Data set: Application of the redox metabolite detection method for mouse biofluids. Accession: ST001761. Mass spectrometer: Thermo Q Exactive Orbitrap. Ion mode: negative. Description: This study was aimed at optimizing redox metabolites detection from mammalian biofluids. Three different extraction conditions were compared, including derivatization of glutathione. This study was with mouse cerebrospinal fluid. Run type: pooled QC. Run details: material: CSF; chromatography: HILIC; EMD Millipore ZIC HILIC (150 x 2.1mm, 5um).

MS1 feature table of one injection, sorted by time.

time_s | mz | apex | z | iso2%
748 | 101.025 | 8.5e4 | - | -
748 | 124.041 | 2.7e4 | - | -
750 | 100.986 | 2.1e5 | - | -
750 | 101.061 | 1.4e5 | - | -
750 | 117.020 | 1.4e5 | - | -
750 | 87.045 | 1.3e5 | - | -
750 | 166.055 | 8.2e4 | - | -
750 | 74.994 | 6.6e4 | - | -
750 | 116.036 | 2.7e4 | - | -
751 | 396.962 | 6.7e4 | - | -
751 | 306.986 | 6.7e4 | - | -
751 | 364.992 | 3.8e4 | - | -
751 | 426.939 | 2.8e4 | - | -
751 | 275.014 | 2.5e4 | - | -
752 | 151.041 | 1.2e5 | - | -
752 | 125.062 | 2.5e4 | - | -
752 | 159.104 | 2.3e4 | - | -
755 | 121.030 | 2.7e5 | - | -
755 | 166.958 | 2.4e4 | - | -
755 | 376.863 | 2.3e4 | - | -
757 | 148.963 | 3.6e4 | - | -
757 | 121.041 | 2.9e4 | - | -
759 | 94.993 | 7.2e4 | - | -
761 | 101.062 | 1.4e5 | - | -
761 | 116.929 | 2.5e4 | - | -
763 | 115.077 | 3.0e5 | - | -
763 | 100.986 | 2.0e5 | - | -
763 | 198.006 | 2.0e5 | - | -
763 | 128.037 | 1.6e5 | - | -
763 | 129.094 | 1.3e5 | 1 | -
763 | 122.969 | 1.3e5 | - | -
763 | 140.980 | 1.1e5 | - | -
763 | 147.031 | 1.1e5 | - | -
763 | 159.068 | 3.0e4 | - | -
763 | 183.104 | 3.0e4 | - | -
763 | 234.875 | 2.5e4 | - | -
766 | 228.933 | 1.9e5 | - | -
766 | 222.916 | 1.9e5 | - | -
766 | 94.978 | 1.5e5 | - | -
766 | 294.906 | 7.7e4 | - | -
766 | 91.019 | 5.2e4 | - | -
766 | 334.899 | 5.1e4 | - | -
766 | 255.243 | 4.9e4 | - | -
766 | 235.956 | 4.7e4 | - | -
766 | 240.873 | 4.5e4 | - | -
766 | 235.122 | 4.3e4 | - | -
766 | 220.149 | 3.7e4 | - | -
766 | 254.921 | 3.5e4 | - | -
766 | 256.892 | 3.3e4 | - | -
766 | 238.873 | 2.9e4 | - | -
766 | 237.873 | 2.7e4 | - | -
766 | 350.874 | 2.5e4 | - | -
766 | 344.857 | 2.5e4 | - | -
768 | 157.122 | 2.2e5 | - | -
770 | 90.972 | 2.2e5 | - | -
770 | 76.971 | 1.9e5 | - | -
770 | 84.009 | 8.5e4 | - | -
770 | 74.994 | 4.9e4 | - | -
770 | 199.009 | 2.3e4 | - | -
772 | 121.030 | 2.8e5 | - | -
772 | 262.909 | 1.0e5 | - | -
774 | 246.931 | 9.0e4 | - | -
774 | 328.882 | 7.6e4 | - | -
774 | 320.898 | 4.5e4 | - | -
774 | 189.005 | 3.0e4 | - | -
777 | 293.178 | 1.1e5 | - | -
777 | 232.926 | 9.3e4 | - | -
777 | 154.944 | 5.0e4 | - | -
777 | 244.907 | 4.7e4 | - | -
777 | 310.880 | 3.8e4 | - | -
777 | 116.081 | 3.1e4 | - | -
777 | 125.901 | 3.1e4 | - | -
777 | 306.900 | 2.4e4 | - | -
777 | 169.100 | 2.2e4 | - | -
779 | 156.944 | 2.3e5 | - | -
779 | 100.986 | 2.2e5 | - | -
779 | 194.941 | 4.3e4 | - | -
779 | 199.100 | 3.0e4 | - | -
779 | 166.025 | 2.8e4 | - | -
779 | 284.269 | 2.3e4 | - | -
781 | 90.972 | 2.0e5 | - | -
781 | 76.970 | 1.8e5 | - | -
781 | 206.951 | 1.2e5 | - | -
781 | 128.998 | 1.1e5 | - | -
781 | 105.020 | 9.5e4 | - | -
781 | 94.993 | 6.3e4 | - | -
781 | 133.088 | 6.1e4 | - | -
781 | 74.994 | 4.7e4 | - | -
781 | 138.943 | 2.5e4 | - | -
782 | 306.987 | 2.6e5 | - | -
782 | 257.983 | 1.0e5 | - | -
782 | 259.985 | 3.0e4 | - | -
783 | 89.025 | 2.3e5 | - | -
783 | 127.005 | 2.5e4 | - | -
783 | 312.904 | 2.4e4 | - | -
784 | 294.913 | 2.2e4 | - | -
785 | 258.922 | 6.1e4 | - | -
785 | 276.934 | 3.2e4 | - | -
785 | 346.880 | 2.7e4 | - | -
785 | 107.051 | 2.7e4 | - | -
790 | 96.978 | 8.2e4 | - | -
790 | 188.956 | 2.8e4 | - | -
790 | 96.961 | 2.3e4 | - | -
792 | 110.026 | 1.1e5 | - | -
792 | 74.994 | 6.2e4 | - | -
792 | 172.972 | 4.3e4 | - | -
792 | 114.937 | 3.6e4 | - | -
792 | 111.046 | 2.4e4 | - | -
794 | 121.030 | 2.7e5 | - | -
794 | 100.986 | 2.2e5 | - | -
794 | 306.987 | 9.8e4 | - | -
794 | 96.978 | 6.5e4 | - | -
794 | 257.983 | 5.4e4 | - | -
794 | 400.872 | 3.2e4 | - | -
794 | 364.994 | 3.1e4 | - | -
794 | 376.865 | 2.2e4 | - | -
796 | 86.000 | 2.5e5 | - | -
796 | 146.967 | 1.6e5 | - | -
796 | 129.021 | 1.2e5 | - | -
798 | 128.036 | 1.7e5 | - | -
798 | 129.093 | 1.5e5 | - | -
798 | 101.062 | 1.4e5 | - | -
798 | 129.057 | 7.7e4 | - | -
798 | 154.016 | 6.7e4 | - | -
801 | 165.042 | 2.6e5 | - | -
801 | 87.046 | 1.5e5 | - | -
801 | 166.056 | 8.5e4 | - | -
801 | 88.005 | 7.9e4 | - | -
801 | 101.025 | 7.3e4 | - | -
801 | 93.020 | 3.4e4 | - | -
801 | 173.084 | 3.2e4 | - | -
801 | 96.010 | 2.2e4 | - | -
803 | 110.026 | 1.0e5 | - | -
803 | 93.035 | 9.4e4 | - | -
805 | 100.987 | 1.9e5 | - | -
805 | 128.941 | 4.2e4 | - | -
805 | 166.960 | 2.4e4 | - | -
807 | 115.005 | 1.4e5 | - | -
807 | 145.016 | 1.3e5 | - | -
807 | 140.979 | 1.0e5 | - | -
807 | 95.981 | 1.0e5 | - | -
807 | 167.040 | 2.7e4 | - | -
809 | 135.031 | 3.1e5 | - | -
809 | 89.025 | 2.3e5 | - | -
809 | 257.984 | 1.8e5 | - | -
809 | 138.021 | 1.1e5 | - | -
809 | 115.041 | 1.0e5 | - | -
809 | 169.994 | 9.2e4 | - | -
809 | 96.979 | 7.6e4 | - | -
809 | 135.947 | 6.0e4 | - | -
809 | 152.991 | 5.2e4 | - | -
809 | 364.995 | 4.8e4 | - | -
809 | 426.942 | 4.5e4 | - | -
809 | 198.992 | 4.1e4 | - | -
809 | 416.952 | 4.0e4 | - | -
809 | 71.015 | 3.6e4 | - | -
809 | 127.042 | 2.7e4 | - | -
809 | 297.886 | 2.2e4 | - | -
812 | 141.058 | 2.4e4 | - | -
812 | 434.849 | 2.4e4 | - | -
814 | 128.037 | 1.7e5 | - | -
814 | 94.978 | 3.7e4 | - | -
814 | 194.085 | 2.8e4 | - | -
814 | 352.898 | 2.6e4 | - | -
814 | 99.046 | 2.6e4 | - | -
814 | 137.943 | 2.6e4 | - | -
814 | 158.978 | 2.5e4 | - | -
816 | 153.999 | 1.0e5 | - | -
818 | 146.968 | 1.8e5 | - | -
818 | 90.972 | 1.7e5 | - | -
818 | 94.994 | 8.4e4 | - | -
820 | 156.945 | 1.8e5 | - | -
820 | 340.208 | 2.6e4 | - | -
823 | 151.042 | 1.1e5 | - | -
823 | 250.950 | 6.7e4 | - | -
823 | 255.229 | 4.7e4 | - | -
823 | 312.918 | 3.3e4 | - | -
823 | 238.892 | 2.4e4 | - | -
823 | 212.078 | 2.3e4 | - | -
823 | 107.052 | 2.3e4 | - | -
825 | 171.141 | 2.5e5 | - | -
825 | 89.026 | 2.2e5 | - | -
825 | 100.987 | 2.2e5 | - | -
825 | 90.973 | 2.1e5 | - | -
825 | 76.971 | 1.6e5 | - | -
825 | 128.037 | 1.6e5 | - | -
825 | 281.254 | 1.6e5 | - | -
825 | 87.046 | 1.2e5 | - | -
825 | 364.997 | 1.2e5 | - | -
825 | 138.022 | 1.1e5 | - | -
825 | 426.944 | 1.1e5 | - | -
825 | 237.128 | 1.0e5 | 1 | -
825 | 110.027 | 1.0e5 | - | -
825 | 283.269 | 9.8e4 | - | -
825 | 152.991 | 8.9e4 | - | -
825 | 101.026 | 8.5e4 | - | -
825 | 111.010 | 7.5e4 | - | -
825 | 87.010 | 7.0e4 | - | -
825 | 96.979 | 6.7e4 | - | -
825 | 129.058 | 6.4e4 | - | -
